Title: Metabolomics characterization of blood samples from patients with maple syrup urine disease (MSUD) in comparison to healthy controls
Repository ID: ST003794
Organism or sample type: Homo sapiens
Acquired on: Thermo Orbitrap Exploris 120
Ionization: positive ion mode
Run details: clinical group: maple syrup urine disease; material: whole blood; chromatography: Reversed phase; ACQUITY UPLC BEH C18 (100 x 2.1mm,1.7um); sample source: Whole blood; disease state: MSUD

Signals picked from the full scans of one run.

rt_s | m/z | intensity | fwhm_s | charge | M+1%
221 | 932.8836 | 2.5e5 | 4 | - | -
221 | 105.0164 | 2.0e5 | 5 | - | -
222 | 125.5296 | 2.7e5 | 5 | - | -
222 | 138.4801 | 2.2e5 | 8 | - | -
222 | 904.7743 | 2.0e5 | 3 | - | -
222 | 349.0543 | 1.7e5 | 18 | - | -
222 | 933.0600 | 1.1e5 | 3 | - | -
223 | 173.0301 | 2.7e5 | 14 | - | -
223 | 137.0375 | 1.4e5 | 4 | - | -
223 | 426.2181 | 9.6e4 | 8 | - | -
223 | 840.2902 | 1.3e5 | 4 | - | -
223 | 715.2278 | 9.5e4 | 3 | - | -
223 | 904.6988 | 1.1e5 | 2 | - | -
224 | 904.9281 | 1.8e5 | 2 | - | -
224 | 952.2992 | 4.2e5 | 2 | - | -
224 | 175.0124 | 3.4e5 | 15 | - | -
224 | 199.0294 | 1.5e5 | 11 | - | -
224 | 933.2355 | 8.7e4 | 4 | - | -
224 | 779.1550 | 1.4e5 | 3 | - | -
225 | 158.0029 | 7.3e5 | 18 | - | -
225 | 855.6676 | 1.1e5 | 2 | - | -
225 | 858.0719 | 1.1e5 | 2 | - | -
225 | 922.1365 | 9.9e4 | 2 | - | -
225 | 922.2474 | 9.2e4 | 2 | - | -
225 | 349.0176 | 1.9e5 | 30 | - | -
225 | 881.8559 | 9.8e4 | 4 | - | -
226 | 172.9563 | 1.9e5 | 4 | - | -
226 | 176.0102 | 1.2e5 | 9 | - | -
226 | 659.7481 | 5.6e5 | 10 | - | -
226 | 342.0150 | 2.9e5 | 4 | - | -
226 | 176.0134 | 1.9e5 | 20 | - | -
226 | 381.9861 | 1.4e5 | 5 | - | -
226 | 933.0000 | 1.0e5 | 4 | - | -
226 | 99.0139 | 2.1e5 | 3 | - | -
226 | 90.0085 | 1.4e5 | 2 | - | -
226 | 714.3088 | 9.0e4 | 3 | - | -
227 | 779.7013 | 1.0e6 | 14 | - | -
227 | 184.0032 | 1.5e5 | 2 | - | -
228 | 714.7268 | 1.0e6 | 13 | - | -
228 | 659.9792 | 3.9e5 | 6 | - | -
228 | 953.1900 | 1.6e5 | 6 | - | -
228 | 932.8241 | 9.6e4 | 6 | - | -
228 | 202.0777 | 1.5e6 | 2 | - | -
228 | 715.0609 | 3.3e5 | 12 | - | -
228 | 714.3926 | 3.0e5 | 11 | - | -
228 | 302.0196 | 1.9e5 | 20 | - | -
228 | 881.3342 | 1.0e5 | 4 | - | -
228 | 881.2233 | 9.2e4 | 3 | - | -
228 | 659.9024 | 5.8e5 | 6 | - | -
228 | 857.4708 | 9.8e5 | 13 | - | -
228 | 857.5709 | 7.9e5 | 12 | - | -
228 | 779.2458 | 2.9e5 | 11 | - | -
228 | 344.0140 | 2.8e5 | 23 | - | -
228 | 185.9834 | 2.6e5 | 17 | - | -
228 | 952.1881 | 2.2e5 | 2 | - | -
228 | 660.2109 | 1.5e5 | 9 | - | -
228 | 777.8810 | 9.3e4 | 5 | - | -
228 | 858.1736 | 8.8e4 | 3 | - | -
229 | 952.9676 | 3.2e5 | 3 | - | -
229 | 780.0658 | 2.4e5 | 5 | - | -
229 | 932.8831 | 1.4e5 | 1 | - | -
229 | 933.1781 | 1.2e5 | 2 | - | -
229 | 933.1186 | 1.2e5 | 4 | - | -
229 | 952.5223 | 6.3e5 | 11 | - | -
229 | 91.0060 | 2.7e5 | 12 | - | -
229 | 660.1332 | 1.9e5 | 6 | - | -
229 | 715.2278 | 1.9e5 | 6 | - | -
229 | 780.1569 | 1.4e5 | 6 | - | -
229 | 778.1544 | 9.3e4 | 4 | - | -
229 | 100.0114 | 1.4e6 | 16 | - | -
229 | 952.6334 | 5.9e5 | 13 | - | -
229 | 227.9828 | 1.2e5 | 22 | - | -
230 | 347.0128 | 4.4e5 | 22 | - | -
230 | 157.9885 | 4.2e5 | 14 | - | -
230 | 933.0593 | 2.4e5 | 1 | - | -
230 | 301.9759 | 1.3e5 | 15 | - | -
230 | 612.7666 | 1.3e5 | 4 | - | -
230 | 769.0600 | 9.5e4 | 7 | - | -
230 | 779.5192 | 1.1e6 | 13 | - | -
230 | 857.2703 | 7.7e5 | 12 | - | -
230 | 714.4762 | 6.2e5 | 11 | 2 | 83
230 | 660.0564 | 3.3e5 | 5 | - | -
230 | 780.2476 | 9.9e4 | 2 | - | -
230 | 952.4107 | 5.0e5 | 16 | 3 | 112
230 | 659.5939 | 3.9e5 | 2 | - | -
230 | 714.6433 | 1.0e6 | 11 | - | -
230 | 779.4281 | 9.9e5 | 13 | - | -
230 | 779.8836 | 5.4e5 | 10 | - | -
230 | 857.9718 | 1.7e5 | 8 | - | -
230 | 777.9723 | 1.0e5 | 3 | - | -
230 | 855.7689 | 9.0e4 | 2 | - | -
231 | 112.5197 | 2.3e5 | 1 | - | -
231 | 322.4892 | 1.1e5 | 11 | - | -
231 | 321.9874 | 6.3e5 | 14 | - | -
231 | 857.6711 | 6.1e5 | 12 | - | -
231 | 116.9621 | 1.6e5 | 13 | - | -
231 | 932.9412 | 1.2e5 | 3 | - | -
231 | 950.6300 | 9.4e4 | 2 | - | -
231 | 881.3341 | 8.8e4 | 2 | - | -
231 | 350.9325 | 8.7e4 | 14 | - | -
231 | 714.8937 | 8.4e5 | 12 | - | -
231 | 933.0011 | 1.1e5 | 4 | - | -
231 | 779.6104 | 1.2e6 | 13 | - | -
231 | 713.3091 | 9.1e4 | 9 | - | -
231 | 264.9432 | 8.9e4 | 9 | - | -
232 | 857.3705 | 9.1e5 | 13 | - | -
232 | 488.9991 | 1.3e5 | 28 | - | -
232 | 774.3328 | 9.9e4 | 4 | - | -
232 | 72.0807 | 9.9e4 | 16 | - | -
232 | 714.5597 | 9.0e5 | 11 | - | -
232 | 779.3369 | 7.2e5 | 11 | - | -
232 | 857.7713 | 5.0e5 | 9 | - | -
232 | 659.6711 | 4.6e5 | 8 | - | -
232 | 659.8253 | 4.9e5 | 10 | - | -
232 | 857.8716 | 2.5e5 | 4 | - | -
232 | 112.5197 | 1.9e5 | 4 | - | -
232 | 933.1780 | 1.3e5 | 2 | - | -
232 | 714.3089 | 1.2e5 | 4 | 1 | 48
232 | 137.9876 | 1.1e5 | 20 | - | -
232 | 607.9238 | 1.0e5 | 27 | - | -
232 | 714.8103 | 8.5e5 | 12 | - | -
232 | 301.4741 | 7.9e5 | 20 | - | -
232 | 659.5167 | 1.4e5 | 3 | - | -
233 | 136.0619 | 1.3e5 | 47 | - | -
233 | 169.9773 | 1.6e5 | 22 | - | -
233 | 659.4402 | 1.0e5 | 3 | - | -
233 | 881.2792 | 9.2e4 | 2 | - | -
233 | 343.4503 | 1.1e5 | 18 | - | -
234 | 367.9913 | 4.0e5 | 25 | - | -
234 | 99.0139 | 1.7e5 | 4 | - | -
234 | 236.9302 | 1.3e6 | 6 | - | -
234 | 199.9879 | 8.0e5 | 24 | 1 | 7
235 | 145.0353 | 1.7e5 | 48 | - | -
235 | 245.9354 | 1.2e5 | 22 | - | -
235 | 167.1543 | 1.2e5 | 51 | - | -
235 | 217.9984 | 8.8e4 | 20 | - | -
235 | 606.9204 | 6.9e5 | 35 | - | -
236 | 112.5197 | 1.7e5 | 4 | - | -
236 | 257.4434 | 2.4e5 | 16 | - | -
236 | 83.0376 | 1.1e5 | 3 | - | -
237 | 186.9562 | 8.1e5 | 34 | 1 | 4
237 | 236.9302 | 1.4e6 | 2 | - | -
238 | 235.9325 | 2.1e5 | 19 | - | -
238 | 99.0139 | 1.4e5 | 6 | - | -
238 | 237.4317 | 1.4e5 | 18 | - | -
239 | 171.9930 | 5.8e5 | 35 | - | -
240 | 112.5196 | 1.0e5 | 3 | - | -
240 | 261.4909 | 3.1e5 | 19 | - | -
241 | 345.8937 | 9.8e4 | 25 | - | -
242 | 112.5198 | 9.2e4 | 4 | - | -
242 | 110.5219 | 9.7e4 | 5 | - | -
242 | 143.0396 | 9.3e4 | 40 | - | -
243 | 526.9539 | 9.6e4 | 28 | - | -
245 | 83.0375 | 1.3e5 | 4 | - | -
246 | 99.0139 | 9.3e4 | 2 | - | -
246 | 289.9661 | 1.7e5 | 47 | - | -
247 | 99.0139 | 9.6e4 | 4 | - | -
250 | 82.5372 | 1.4e6 | 5 | - | -
251 | 83.0376 | 1.5e5 | 6 | - | -
252 | 81.5207 | 1.3e6 | 4 | - | -
253 | 99.0139 | 9.3e4 | 3 | - | -
255 | 81.5207 | 1.2e6 | 1 | - | -
257 | 81.5207 | 1.3e6 | 2 | - | -
259 | 98.5122 | 1.4e6 | 2 | - | -
260 | 98.5122 | 1.4e6 | 5 | - | -
261 | 202.0777 | 1.4e6 | 13 | - | -
261 | 82.5372 | 1.4e6 | 3 | - | -
264 | 82.5372 | 1.3e6 | 2 | - | -
265 | 79.0179 | 1.3e6 | 16 | - | -
266 | 83.0376 | 1.3e5 | 6 | - | -
267 | 81.5207 | 1.1e6 | 2 | - | -
270 | 81.5207 | 1.1e6 | 5 | - | -
270 | 82.5372 | 1.3e6 | 7 | - | -
273 | 82.5372 | 1.3e6 | 3 | - | -
274 | 70.0126 | 7.9e5 | 24 | - | -
278 | 70.0126 | 7.8e5 | 4 | - | -
286 | 70.0126 | 8.1e5 | 8 | - | -
289 | 99.5125 | 1.4e6 | 6 | - | -
289 | 70.0126 | 9.2e5 | 5 | - | -
294 | 87.0806 | 6.4e5 | 20 | - | -
295 | 88.0233 | 4.9e5 | 34 | - | -
296 | 70.0126 | 9.1e5 | 2 | - | -
